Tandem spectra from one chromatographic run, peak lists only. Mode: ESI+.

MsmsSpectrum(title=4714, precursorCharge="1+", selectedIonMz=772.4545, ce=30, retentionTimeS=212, mass_to_charge=[184.0732, 86.0966, 185.0769], height=[100, 4, 3])

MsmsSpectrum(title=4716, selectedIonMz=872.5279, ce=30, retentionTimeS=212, mass_to_charge=[184.0731, 872.5199, 185.0765, 689.4344, 124.9999], height=[100, 5, 4, 2, 2])

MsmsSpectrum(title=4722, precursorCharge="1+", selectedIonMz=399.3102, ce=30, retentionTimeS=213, mass_to_charge=[399.3073, 88.1122, 339.2882, 123.1166, 79.0713, 334.9161, 266.0202], height=[100, 22, 19, 17, 15, 14, 14])

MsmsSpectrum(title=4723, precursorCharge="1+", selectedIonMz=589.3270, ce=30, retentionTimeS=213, mass_to_charge=[119.0852, 184.0733, 84.0805, 144.1775, 102.1261], height=[100, 70, 62, 58, 58])

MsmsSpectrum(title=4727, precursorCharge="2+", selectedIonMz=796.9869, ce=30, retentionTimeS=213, mass_to_charge=[796.9861, 184.0732, 216.1229, 184.1691, 689.9295, 202.1070, 548.3372, 166.1589, 285.1816, 1296.7742, 1409.8003, 646.3881, 1295.7662, 646.8939], height=[100, 93, 51, 31, 14, 13, 12, 12, 10, 10, 10, 10, 10, 10])

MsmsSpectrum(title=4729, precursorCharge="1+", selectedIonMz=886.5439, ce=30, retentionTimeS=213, mass_to_charge=[184.0731, 886.5360, 185.0767], height=[100, 3, 3])

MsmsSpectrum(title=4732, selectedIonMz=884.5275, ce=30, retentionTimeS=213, mass_to_charge=[184.0732, 185.0766, 884.5267, 124.9997], height=[100, 3, 3, 2])

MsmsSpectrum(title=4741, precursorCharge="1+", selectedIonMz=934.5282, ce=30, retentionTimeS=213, mass_to_charge=[184.0730, 185.0756, 620.3976], height=[100, 2, 2])

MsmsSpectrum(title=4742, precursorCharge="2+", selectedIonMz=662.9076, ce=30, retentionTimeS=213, mass_to_charge=[184.0732, 185.0767, 216.1227, 662.9038], height=[100, 4, 3, 2])

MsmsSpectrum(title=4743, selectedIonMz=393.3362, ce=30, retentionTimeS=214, mass_to_charge=[375.3239, 123.1170, 127.1117, 305.2494, 221.9818, 184.0733, 238.2465, 109.1003, 60.0151], height=[100, 75, 75, 58, 45, 45, 44, 40, 37])

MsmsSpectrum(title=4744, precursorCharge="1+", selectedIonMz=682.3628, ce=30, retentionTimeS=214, mass_to_charge=[184.0731, 581.2390, 637.3038, 499.3392, 525.1755, 623.3227, 339.6508, 91.0972, 224.2089, 144.8214, 449.2048, 265.0750, 450.9001], height=[100, 63, 39, 16, 14, 11, 9, 9, 9, 9, 8, 8, 8])

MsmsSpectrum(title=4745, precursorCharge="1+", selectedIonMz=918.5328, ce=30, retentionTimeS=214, mass_to_charge=[184.0731, 185.0775], height=[100, 4])

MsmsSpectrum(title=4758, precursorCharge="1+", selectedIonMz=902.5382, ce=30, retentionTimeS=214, mass_to_charge=[184.0731, 185.0768], height=[100, 3])

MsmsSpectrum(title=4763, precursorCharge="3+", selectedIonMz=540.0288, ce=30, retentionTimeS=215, mass_to_charge=[540.0289, 717.9661, 334.7299, 202.1066, 718.4575, 585.3738, 327.2024, 476.3174, 284.1860, 868.5567, 485.2863, 375.7676, 869.5587, 234.1773], height=[100, 35, 35, 34, 30, 26, 25, 21, 15, 15, 15, 13, 12, 11])

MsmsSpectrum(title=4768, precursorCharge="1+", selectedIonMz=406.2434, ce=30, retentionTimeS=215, mass_to_charge=[184.0732, 97.0650, 95.0851, 88.1125, 109.1011, 289.7487], height=[100, 74, 68, 58, 56, 47])

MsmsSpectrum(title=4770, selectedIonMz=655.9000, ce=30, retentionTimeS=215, mass_to_charge=[582.2453, 638.3093, 583.2457, 526.1821, 581.2432, 639.3093, 394.0909, 123.1169, 525.1782, 184.0737, 246.1341, 202.1075, 393.0863, 515.3723], height=[100, 61, 28, 26, 15, 15, 7, 7, 7, 6, 6, 5, 5, 4])

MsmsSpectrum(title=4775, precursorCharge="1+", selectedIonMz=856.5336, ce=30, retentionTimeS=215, mass_to_charge=[184.0731, 856.5253, 185.0764, 124.9998], height=[100, 4, 3, 2])

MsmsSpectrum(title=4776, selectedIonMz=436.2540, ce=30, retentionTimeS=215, mass_to_charge=[99.0438, 122.0934, 231.0659, 109.7302, 71.6598, 67.1324, 142.6944, 94.5160, 82.3638, 66.1047, 125.6250, 174.4843], height=[100, 75, 74, 65, 62, 61, 61, 60, 60, 57, 56, 55])

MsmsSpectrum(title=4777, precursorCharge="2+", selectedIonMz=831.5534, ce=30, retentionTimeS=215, mass_to_charge=[184.0731, 831.5503, 184.1693, 185.0766, 680.9591, 202.1085, 385.2705, 1479.9612, 1478.9548, 166.1592, 639.9199, 1196.7339], height=[100, 34, 10, 9, 5, 4, 3, 3, 3, 3, 3, 2])

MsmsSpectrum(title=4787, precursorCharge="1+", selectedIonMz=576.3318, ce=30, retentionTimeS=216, mass_to_charge=[119.0853, 263.1272, 133.0645, 184.0739, 435.3080, 113.0599, 88.1120, 420.9830, 555.3455, 429.1711, 102.1277, 159.0649], height=[100, 15, 12, 3, 3, 3, 3, 3, 3, 2, 2, 2])

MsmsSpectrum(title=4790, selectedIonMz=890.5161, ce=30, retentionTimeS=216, mass_to_charge=[184.0731, 185.0768, 707.4485], height=[100, 3, 2])

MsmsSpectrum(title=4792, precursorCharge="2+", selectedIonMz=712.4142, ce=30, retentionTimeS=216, mass_to_charge=[184.0730, 216.1227, 712.4140, 605.3521, 202.1068, 1126.6222, 298.2015, 605.8555, 463.7646, 1127.6298, 159.0656, 391.7453, 360.1656, 166.1593], height=[100, 68, 51, 16, 16, 15, 12, 11, 11, 8, 8, 8, 7, 7])

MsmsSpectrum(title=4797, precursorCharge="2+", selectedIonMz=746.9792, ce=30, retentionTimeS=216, mass_to_charge=[184.0732, 746.9763, 185.0771, 563.3707, 216.1234, 639.9208, 184.1688, 555.3428, 596.3885, 202.1060], height=[100, 16, 6, 5, 5, 4, 3, 3, 3, 2])

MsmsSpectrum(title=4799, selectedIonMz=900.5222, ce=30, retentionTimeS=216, mass_to_charge=[184.0731, 717.4689, 185.0770, 104.1073], height=[100, 7, 3, 2])

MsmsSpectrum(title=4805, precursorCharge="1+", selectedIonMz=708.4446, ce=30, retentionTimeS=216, mass_to_charge=[184.0732, 525.3546, 649.3487, 86.0963, 146.9814, 185.0764], height=[100, 30, 6, 5, 4, 4])

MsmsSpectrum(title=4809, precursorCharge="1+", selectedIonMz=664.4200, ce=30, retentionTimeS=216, mass_to_charge=[184.0732, 185.0768, 186.0776], height=[100, 18, 2])

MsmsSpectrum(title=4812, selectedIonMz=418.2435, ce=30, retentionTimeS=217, mass_to_charge=[88.1123, 230.1587, 193.7873, 416.1822], height=[100, 54, 54, 52])

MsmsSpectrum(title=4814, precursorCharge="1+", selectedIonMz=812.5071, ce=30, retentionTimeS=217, mass_to_charge=[184.0731, 86.0964, 185.0766, 812.5002], height=[100, 4, 4, 3])

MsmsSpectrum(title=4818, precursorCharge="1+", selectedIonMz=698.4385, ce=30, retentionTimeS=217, mass_to_charge=[184.0731, 86.0966, 698.4310], height=[100, 3, 3])

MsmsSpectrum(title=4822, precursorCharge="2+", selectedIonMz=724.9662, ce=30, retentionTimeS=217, mass_to_charge=[724.9664, 184.0731, 216.1228, 1265.7554, 617.9052, 1151.7302, 202.1073, 476.3174, 517.3558, 618.4067, 485.2843, 385.2721, 285.1815, 1152.7303], height=[100, 85, 58, 17, 16, 15, 15, 13, 13, 11, 10, 9, 9, 9])

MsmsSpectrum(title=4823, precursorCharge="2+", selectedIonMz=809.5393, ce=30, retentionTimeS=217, mass_to_charge=[809.5391, 184.1694, 184.0731, 658.9440, 385.2694, 1434.9108, 617.9058, 517.3557, 1151.7327, 659.4449, 1435.9073, 202.1070, 166.1591, 302.1954], height=[100, 24, 21, 20, 16, 15, 14, 13, 13, 12, 11, 9, 9, 8])

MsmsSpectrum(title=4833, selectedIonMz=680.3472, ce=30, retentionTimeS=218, mass_to_charge=[184.0731, 581.2430, 637.3031, 525.1816, 315.0567, 393.0939, 88.1117, 86.0963, 507.1216, 296.0173, 95.0846, 120.9355, 363.7008], height=[100, 44, 33, 12, 5, 5, 5, 4, 4, 4, 4, 4, 4])

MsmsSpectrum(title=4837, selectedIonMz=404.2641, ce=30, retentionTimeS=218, mass_to_charge=[184.0727, 88.1118, 113.0593, 97.0647, 99.9792], height=[100, 70, 68, 42, 42])

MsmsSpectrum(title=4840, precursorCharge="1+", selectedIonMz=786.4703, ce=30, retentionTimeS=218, mass_to_charge=[184.0732, 86.0966, 185.0765], height=[100, 4, 3])

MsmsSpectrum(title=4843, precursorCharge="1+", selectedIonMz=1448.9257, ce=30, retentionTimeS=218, mass_to_charge=[216.1227, 385.2695, 166.1587, 285.1806, 298.2020, 202.1068, 467.3486, 499.3006, 952.6332, 669.4489, 581.3787, 161.1051, 782.4830, 668.4469], height=[100, 69, 67, 64, 51, 49, 34, 31, 29, 28, 28, 27, 26, 26])

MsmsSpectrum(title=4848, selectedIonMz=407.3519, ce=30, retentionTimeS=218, mass_to_charge=[389.3411, 184.0732, 155.0106, 109.1007, 319.2625, 407.3533, 123.1163, 95.0857, 360.3947], height=[100, 49, 46, 42, 39, 33, 31, 29, 27])

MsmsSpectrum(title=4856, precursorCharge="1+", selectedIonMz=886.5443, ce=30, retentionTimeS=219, mass_to_charge=[184.0731, 185.0772, 886.5469], height=[100, 3, 2])

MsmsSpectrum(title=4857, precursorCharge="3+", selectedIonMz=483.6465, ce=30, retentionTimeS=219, mass_to_charge=[216.1232, 483.6461, 202.1065, 334.7272, 284.6839, 412.2733, 585.3719, 391.7433, 485.2868, 284.1858, 412.6078, 335.2303, 699.4083, 576.3759], height=[100, 89, 83, 73, 49, 46, 44, 43, 43, 39, 33, 32, 31, 31])

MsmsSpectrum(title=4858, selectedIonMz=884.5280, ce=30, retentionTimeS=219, mass_to_charge=[184.0731, 185.0775, 884.5258], height=[100, 3, 2])

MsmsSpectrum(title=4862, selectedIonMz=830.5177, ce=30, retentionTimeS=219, mass_to_charge=[184.0731, 830.5186, 185.0772, 784.4835], height=[100, 4, 3, 2])

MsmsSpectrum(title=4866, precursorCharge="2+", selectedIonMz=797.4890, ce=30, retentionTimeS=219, mass_to_charge=[184.0731, 797.4870, 360.1669, 184.1698, 185.0778, 202.1077, 476.3206, 285.1816, 618.4146, 216.1224, 517.8536, 617.9091, 1093.9589, 155.8911], height=[100, 36, 12, 9, 9, 8, 7, 5, 5, 5, 5, 4, 4, 3])

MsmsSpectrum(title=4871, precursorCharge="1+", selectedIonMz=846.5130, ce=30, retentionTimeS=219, mass_to_charge=[184.0731, 202.1075, 185.0766, 216.1231, 123.1172, 166.1589, 285.1841], height=[100, 4, 4, 3, 3, 2, 2])

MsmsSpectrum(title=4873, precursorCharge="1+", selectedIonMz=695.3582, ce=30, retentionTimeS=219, mass_to_charge=[184.0733, 512.3441, 499.2651, 105.0694], height=[100, 13, 10, 9])

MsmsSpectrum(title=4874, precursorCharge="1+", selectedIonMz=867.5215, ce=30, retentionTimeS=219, mass_to_charge=[184.0731, 185.0766, 124.9999], height=[100, 7, 2])

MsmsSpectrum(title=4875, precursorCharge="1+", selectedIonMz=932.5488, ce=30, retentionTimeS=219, mass_to_charge=[184.0731, 894.5906, 185.0772], height=[100, 2, 2])

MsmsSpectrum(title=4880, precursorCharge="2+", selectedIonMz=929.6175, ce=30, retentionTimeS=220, mass_to_charge=[929.6177, 184.0731, 184.1691, 341.2438, 166.1585, 202.1068, 285.1808, 423.3221, 778.5214, 1434.9119, 1435.9104, 779.0244, 367.2578, 618.4064], height=[100, 46, 22, 18, 13, 10, 9, 9, 7, 7, 7, 7, 6, 6])

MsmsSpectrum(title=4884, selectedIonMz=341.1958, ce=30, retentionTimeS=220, mass_to_charge=[50.3813, 53.5450], height=[100, 95])

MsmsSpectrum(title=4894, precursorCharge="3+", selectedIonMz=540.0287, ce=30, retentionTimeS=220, mass_to_charge=[540.0286, 334.7279, 476.3175, 202.1074, 718.4600, 868.5569, 585.3751, 717.9606, 335.2296, 375.7669, 284.1852, 184.1692, 485.2876, 476.8177], height=[100, 45, 25, 22, 22, 21, 21, 20, 18, 17, 15, 14, 13, 12])

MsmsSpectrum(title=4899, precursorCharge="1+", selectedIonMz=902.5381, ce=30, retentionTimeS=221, mass_to_charge=[184.0731, 185.0764, 124.9996], height=[100, 4, 2])

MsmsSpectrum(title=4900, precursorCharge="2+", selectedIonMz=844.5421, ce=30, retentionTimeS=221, mass_to_charge=[184.0732, 844.5410, 216.1228, 298.2015, 166.1589, 202.1071, 312.7148, 341.2420, 423.3209, 1390.8864, 1391.8893, 285.1806, 778.5258, 715.9578], height=[100, 79, 22, 19, 17, 16, 13, 12, 11, 9, 9, 9, 8, 8])

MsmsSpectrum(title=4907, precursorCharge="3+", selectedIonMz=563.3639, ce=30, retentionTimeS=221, mass_to_charge=[563.3636, 312.7144, 216.1230, 202.1074, 491.9916, 541.3481, 313.2157, 485.2882, 284.6836, 492.3282, 454.3073, 284.1861, 325.7230, 699.4088], height=[100, 75, 59, 52, 37, 32, 29, 25, 23, 22, 22, 21, 20, 18])

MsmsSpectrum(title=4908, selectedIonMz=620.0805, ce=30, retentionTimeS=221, mass_to_charge=[184.0731, 202.1074, 123.1166, 312.7146, 620.0806, 84.0807, 479.3358, 285.1828, 284.1858, 86.0963, 102.0912], height=[100, 6, 5, 4, 3, 3, 3, 3, 3, 3, 2])

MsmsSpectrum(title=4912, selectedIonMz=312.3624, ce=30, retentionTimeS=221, mass_to_charge=[312.3622, 62.0600, 82.6771, 209.2919, 53.7665, 277.6273, 133.5649], height=[100, 30, 5, 5, 5, 5, 4])

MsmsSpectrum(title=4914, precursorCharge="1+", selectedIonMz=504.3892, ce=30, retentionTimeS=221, mass_to_charge=[88.1120, 59.0602, 119.9015, 427.8498, 427.2208], height=[100, 64, 52, 48, 40])

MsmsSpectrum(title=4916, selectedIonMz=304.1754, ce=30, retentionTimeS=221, mass_to_charge=[93.9091, 105.1258], height=[100, 95])

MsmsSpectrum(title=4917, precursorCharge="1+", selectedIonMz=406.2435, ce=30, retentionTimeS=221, mass_to_charge=[184.0739, 88.1117, 102.0912, 97.0644, 202.1075, 109.9059, 377.7336], height=[100, 83, 68, 65, 61, 57, 46])

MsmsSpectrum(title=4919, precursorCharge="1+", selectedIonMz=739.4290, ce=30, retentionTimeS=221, mass_to_charge=[102.1275, 184.0734, 103.1309, 353.7656, 185.0771, 533.2455, 460.9489], height=[100, 32, 15, 3, 3, 3, 3])

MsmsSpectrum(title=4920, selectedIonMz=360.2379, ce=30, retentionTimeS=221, mass_to_charge=[88.1122, 109.1009, 56.1456, 149.6750, 263.6890, 71.8700, 55.4902], height=[100, 92, 90, 88, 86, 85, 81])

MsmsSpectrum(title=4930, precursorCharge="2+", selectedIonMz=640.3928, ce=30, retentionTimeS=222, mass_to_charge=[216.1227, 640.4022, 533.3322, 584.2513, 982.5845, 432.7815, 298.2012, 391.7434, 202.1075, 533.8362, 485.2856, 285.1825, 499.3022, 699.3988], height=[100, 52, 35, 29, 24, 22, 21, 20, 20, 18, 16, 13, 12, 11])

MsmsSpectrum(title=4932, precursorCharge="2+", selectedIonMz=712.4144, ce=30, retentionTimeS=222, mass_to_charge=[184.0730, 653.3428, 529.3523, 360.1666, 216.1230, 202.1081, 407.0267, 155.7355, 284.6841, 391.7443, 812.5445, 284.1877], height=[100, 9, 8, 6, 6, 5, 3, 2, 2, 2, 2, 2])

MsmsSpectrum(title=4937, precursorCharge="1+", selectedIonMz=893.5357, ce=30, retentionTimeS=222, mass_to_charge=[184.0731, 185.0762, 711.4514], height=[100, 4, 4])

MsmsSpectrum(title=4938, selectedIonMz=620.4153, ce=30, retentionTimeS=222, mass_to_charge=[184.0732, 202.1078, 86.0962, 123.1163, 479.3321], height=[100, 3, 3, 3, 2])

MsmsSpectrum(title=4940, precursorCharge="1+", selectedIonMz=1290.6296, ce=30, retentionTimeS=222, mass_to_charge=[581.2419, 637.3047, 525.1830, 638.3090, 582.2447, 393.0902, 1109.1382, 526.1891, 1185.8612, 1122.7999], height=[100, 96, 16, 9, 6, 4, 3, 3, 3, 3])

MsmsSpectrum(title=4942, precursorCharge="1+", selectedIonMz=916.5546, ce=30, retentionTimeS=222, mass_to_charge=[184.0732, 916.5572, 185.0773, 104.1065], height=[100, 3, 3, 2])

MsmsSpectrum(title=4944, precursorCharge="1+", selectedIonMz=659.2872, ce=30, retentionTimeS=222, mass_to_charge=[184.0732, 659.2881, 86.0961, 598.3591], height=[100, 7, 2, 2])

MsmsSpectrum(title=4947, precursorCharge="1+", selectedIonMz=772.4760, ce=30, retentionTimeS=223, mass_to_charge=[184.0731, 772.4713, 185.0764, 86.0963], height=[100, 7, 4, 3])

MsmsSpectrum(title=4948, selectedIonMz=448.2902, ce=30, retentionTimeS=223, mass_to_charge=[88.1120, 97.0649, 109.1011, 57.0167, 304.2365, 350.8877, 152.8163], height=[100, 35, 34, 34, 33, 32, 32])

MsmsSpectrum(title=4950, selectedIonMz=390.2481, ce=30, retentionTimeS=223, mass_to_charge=[149.0233, 88.1116, 169.0867, 57.0851], height=[100, 47, 43, 36])

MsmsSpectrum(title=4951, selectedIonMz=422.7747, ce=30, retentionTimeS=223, mass_to_charge=[123.1170, 109.1003, 405.3703, 99.0439, 69.0701, 213.8467], height=[100, 67, 50, 42, 41, 41])

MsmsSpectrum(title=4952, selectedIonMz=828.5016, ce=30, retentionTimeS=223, mass_to_charge=[184.0731, 185.0768, 124.9998], height=[100, 4, 3])

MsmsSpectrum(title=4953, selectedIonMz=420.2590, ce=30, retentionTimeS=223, mass_to_charge=[171.1374, 184.0731, 242.2902, 84.9279], height=[100, 11, 9, 9])

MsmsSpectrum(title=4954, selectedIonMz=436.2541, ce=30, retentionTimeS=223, mass_to_charge=[88.1121, 99.0441, 224.2011, 310.8136, 230.2272], height=[100, 64, 59, 57, 54])

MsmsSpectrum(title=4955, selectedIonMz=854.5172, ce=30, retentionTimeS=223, mass_to_charge=[184.0732, 185.0765, 125.0000], height=[100, 5, 2])

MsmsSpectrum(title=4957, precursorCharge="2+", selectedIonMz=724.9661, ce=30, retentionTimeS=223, mass_to_charge=[724.9659, 216.1227, 184.1693, 184.0731, 617.9069, 202.1069, 476.3169, 517.3560, 1151.7297, 574.3712, 618.4072, 285.1810, 166.1588, 298.2008], height=[100, 48, 21, 20, 16, 16, 15, 15, 14, 13, 11, 9, 9, 9])

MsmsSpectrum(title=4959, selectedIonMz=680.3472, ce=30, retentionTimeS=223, mass_to_charge=[581.2426, 637.3044, 184.0731, 525.1800, 393.0842, 582.2465, 469.1187, 638.3123, 337.0235, 123.1170, 166.1591, 245.1450, 202.1066, 102.0909], height=[100, 51, 40, 26, 10, 7, 5, 4, 4, 3, 3, 2, 2, 2])

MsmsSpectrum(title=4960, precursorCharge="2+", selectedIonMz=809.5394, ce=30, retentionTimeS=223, mass_to_charge=[809.5394, 184.1693, 658.9443, 184.0732, 659.4454, 617.9052, 385.2686, 1434.9131, 517.3571, 1151.7291, 202.1073, 759.4957, 285.1815, 618.4062], height=[100, 34, 21, 17, 15, 12, 12, 12, 12, 12, 10, 9, 8, 7])

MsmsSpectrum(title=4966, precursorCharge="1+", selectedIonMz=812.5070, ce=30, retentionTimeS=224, mass_to_charge=[184.0732, 86.0965, 812.5123, 185.0771], height=[100, 4, 4, 3])

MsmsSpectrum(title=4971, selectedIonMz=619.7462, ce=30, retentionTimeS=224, mass_to_charge=[184.0732, 86.0963, 202.1070, 123.1167], height=[100, 3, 3, 2])

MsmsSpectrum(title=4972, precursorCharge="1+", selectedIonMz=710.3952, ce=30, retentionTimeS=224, mass_to_charge=[184.0733, 527.3624, 526.3604, 86.0966], height=[100, 10, 8, 7])

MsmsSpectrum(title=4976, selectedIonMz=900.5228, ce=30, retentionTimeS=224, mass_to_charge=[184.0731, 185.0757, 717.4687, 125.0000], height=[100, 3, 3, 2])

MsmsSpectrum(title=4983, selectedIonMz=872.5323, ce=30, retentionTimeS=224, mass_to_charge=[184.0731, 185.0762], height=[100, 4])

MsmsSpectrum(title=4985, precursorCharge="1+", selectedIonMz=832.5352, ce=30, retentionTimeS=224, mass_to_charge=[184.0731, 832.5345, 185.0762], height=[100, 5, 5])

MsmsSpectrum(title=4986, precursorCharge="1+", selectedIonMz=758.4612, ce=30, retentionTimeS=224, mass_to_charge=[184.0731, 699.3830, 351.1448, 185.0764, 86.0963, 758.4705, 125.0000, 575.3751], height=[100, 4, 4, 4, 3, 3, 3, 2])

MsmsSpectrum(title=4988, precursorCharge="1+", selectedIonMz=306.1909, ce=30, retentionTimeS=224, mass_to_charge=[113.0594, 226.8971, 146.1682, 234.2535, 270.9909], height=[100, 81, 74, 72, 70])

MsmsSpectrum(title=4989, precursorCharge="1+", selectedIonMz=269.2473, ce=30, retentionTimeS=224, mass_to_charge=[182.8054, 123.0807, 164.9852, 162.6877], height=[100, 80, 77, 64])

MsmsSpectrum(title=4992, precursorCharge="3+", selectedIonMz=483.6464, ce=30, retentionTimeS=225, mass_to_charge=[483.6461, 216.1230, 284.6827, 334.7289, 202.1067, 391.7425, 412.2729, 412.6082, 585.3748, 284.1843, 699.4084, 285.1842, 576.3729, 485.2910], height=[100, 62, 52, 40, 38, 37, 35, 31, 30, 26, 25, 23, 23, 21])

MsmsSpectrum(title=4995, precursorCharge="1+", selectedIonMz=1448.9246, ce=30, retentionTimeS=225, mass_to_charge=[1448.9243, 184.1692, 216.1224, 285.1804, 166.1589, 298.2010, 385.2690, 499.3028, 668.4473, 367.2581, 1348.8448, 1065.6487, 951.6234, 202.1076], height=[100, 30, 17, 15, 13, 13, 11, 11, 9, 8, 8, 8, 8, 7])

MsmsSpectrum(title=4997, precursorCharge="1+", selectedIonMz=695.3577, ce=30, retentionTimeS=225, mass_to_charge=[184.0732, 123.1174, 78.8836, 585.3931, 79.0066, 110.8499], height=[100, 8, 8, 8, 7, 7])

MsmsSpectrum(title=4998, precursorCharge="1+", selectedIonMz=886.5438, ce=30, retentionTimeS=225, mass_to_charge=[184.0731, 185.0768, 886.5469, 124.9996], height=[100, 4, 2, 2])

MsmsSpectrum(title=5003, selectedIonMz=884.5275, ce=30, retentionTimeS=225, mass_to_charge=[184.0731, 185.0768, 104.1068], height=[100, 3, 2])

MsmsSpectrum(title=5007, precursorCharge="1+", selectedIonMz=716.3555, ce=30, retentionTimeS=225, mass_to_charge=[184.0731, 120.0572, 89.0597, 133.0863, 119.0859, 123.1170, 185.0765, 86.0964], height=[100, 37, 8, 6, 5, 5, 3, 2])

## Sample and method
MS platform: Thermo Orbitrap ID-X Tribrid
Run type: pooled QC
Method: positive mode lipidomics, C18
Sample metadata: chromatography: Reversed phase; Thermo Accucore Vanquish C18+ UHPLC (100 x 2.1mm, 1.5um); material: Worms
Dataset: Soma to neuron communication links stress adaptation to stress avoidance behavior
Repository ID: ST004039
